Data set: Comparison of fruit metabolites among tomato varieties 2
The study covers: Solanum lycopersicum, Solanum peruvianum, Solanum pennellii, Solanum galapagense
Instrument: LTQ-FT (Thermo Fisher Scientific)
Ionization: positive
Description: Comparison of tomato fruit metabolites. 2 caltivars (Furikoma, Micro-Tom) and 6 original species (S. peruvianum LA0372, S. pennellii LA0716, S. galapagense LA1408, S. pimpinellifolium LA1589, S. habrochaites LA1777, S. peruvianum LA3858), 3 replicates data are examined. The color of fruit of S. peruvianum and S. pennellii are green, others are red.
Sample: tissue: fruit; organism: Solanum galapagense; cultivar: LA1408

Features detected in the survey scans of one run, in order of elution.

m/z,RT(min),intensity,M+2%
782.601,32.05,6.3e3,-
266.233,32.10,3.5e4,-
788.544,32.10,1.1e4,-
207.159,32.10,9.5e3,-
758.586,32.10,8.2e3,-
780.571,32.10,6.5e3,-
345.227,32.16,3.2e4,-
377.042,32.19,6.3e4,-
313.237,32.19,2.3e4,-
380.042,32.19,7.4e3,-
784.555,32.19,5.6e3,-
273.076,32.22,2.5e4,-
198.185,32.22,1.4e4,-
142.098,32.25,5.2e4,-
1102.667,32.28,5.6e3,-
249.206,32.31,2.8e4,-
273.076,32.31,2.2e4,-
810.433,32.31,1.5e4,-
377.041,32.34,8.2e4,-
609.291,32.34,4.1e4,-
540.621,32.34,7.2e3,-
811.380,32.34,6.7e3,-
541.281,32.37,2.9e4,-
782.539,32.43,1.2e4,-
811.437,32.43,6.5e3,-
142.098,32.46,5.4e4,-
378.039,32.46,3.9e4,-
143.060,32.46,5.4e3,-
377.041,32.52,8.0e4,-
469.354,32.52,4.3e4,-
143.118,32.52,1.2e4,-
224.186,32.52,1.2e4,-
812.419,32.52,9.5e3,-
1118.687,32.52,8.7e3,-
287.222,32.55,1.3e4,-
239.212,32.58,1.2e4,-
311.222,32.62,1.5e4,-
810.447,32.62,6.6e3,-
379.043,32.65,5.3e3,-
810.377,32.67,1.6e4,-
469.354,32.70,3.8e4,-
540.604,32.77,2.0e4,-
273.076,32.80,2.5e4,-
143.118,32.80,9.2e3,-
228.196,32.83,6.1e4,-
810.875,32.83,9.8e3,-
1124.642,32.85,6.6e3,-
1101.661,32.88,1.2e4,-
1120.727,32.88,9.7e3,-
311.995,32.88,7.0e3,-
379.038,32.91,8.4e4,-
236.184,32.91,7.3e4,-
142.098,32.91,5.2e4,-
781.541,32.91,1.3e4,-
266.233,32.97,3.3e4,-
382.029,32.97,1.7e4,-
351.337,32.97,1.6e4,-
470.357,32.97,1.6e4,-
610.213,32.97,9.2e3,-
836.470,32.97,9.1e3,-
541.281,32.99,3.0e4,-
1125.685,32.99,1.3e4,-
812.420,32.99,9.9e3,-
228.196,33.02,9.1e4,-
759.557,33.02,1.2e4,-
810.900,33.05,2.7e4,-
239.212,33.05,1.3e4,-
379.039,33.08,8.6e4,-
378.039,33.08,4.0e4,21
308.001,33.08,1.8e4,-
1118.688,33.08,6.9e3,-
309.998,33.14,1.9e4,-
207.159,33.14,1.1e4,-
394.306,33.14,1.1e4,-
784.605,33.14,6.2e3,-
714.536,33.14,5.0e3,-
541.616,33.16,1.0e4,-
236.182,33.16,8.2e3,-
759.590,33.16,6.4e3,-
540.955,33.19,7.1e3,-
377.046,33.22,5.5e3,-
377.042,33.25,8.0e4,-
236.184,33.25,6.9e4,-
142.098,33.25,4.4e4,-
381.036,33.25,2.2e4,-
611.277,33.25,7.2e3,-
379.033,33.31,1.0e4,-
609.240,33.31,6.5e3,-
810.449,33.31,6.2e3,-
540.621,33.34,8.0e3,-
782.540,33.37,1.8e4,-
811.919,33.40,3.6e4,-
249.206,33.40,3.2e4,-
810.935,33.40,1.3e4,-
541.616,33.40,9.9e3,-
222.149,33.42,3.7e4,-
325.321,33.42,3.3e4,-
235.176,33.42,9.2e3,-
609.309,33.42,5.8e3,-
142.098,33.45,4.5e4,-
